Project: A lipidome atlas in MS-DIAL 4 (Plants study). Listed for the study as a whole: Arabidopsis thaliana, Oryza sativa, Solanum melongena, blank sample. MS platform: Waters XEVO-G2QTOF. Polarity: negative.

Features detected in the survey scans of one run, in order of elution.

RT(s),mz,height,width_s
482,573.5332,5.0e2,4
482,988.7886,4.8e2,5
482,130.0405,2.6e2,4
482,226.8983,2.4e2,7
483,669.4588,6.7e2,8
483,159.9785,4.8e2,4
483,834.5802,5.1e2,4
483,142.8817,3.1e2,2
483,835.5727,3.0e2,4
484,984.8063,2.8e2,1
484,160.9754,2.4e2,4
484,735.4683,2.6e2,1
484,939.5360,3.6e2,2
484,197.8116,4.1e2,2
484,221.8452,2.8e2,3
484,629.5918,2.5e2,4
485,148.0534,3.8e2,2
485,669.4529,6.8e2,4
485,937.5347,4.8e2,3
485,964.7760,3.8e2,2
485,963.7796,3.1e2,1
485,249.9817,2.8e2,3
485,973.8056,6.8e2,2
485,121.0390,3.1e2,1
486,961.7646,5.2e2,3
486,144.8794,4.3e2,4
486,144.9251,3.6e2,7
486,974.7967,3.2e2,2
486,150.0691,2.5e2,2
486,697.4895,4.1e2,3
486,938.5322,5.3e2,3
486,231.9338,5.1e2,3
486,125.0354,4.1e2,2
487,123.0553,4.2e2,2
487,257.8241,3.3e2,3
487,673.4817,2.7e2,4
487,972.8046,8.0e2,2
487,693.4533,5.7e2,6
487,962.7598,4.3e2,2
487,123.0575,3.6e2,4
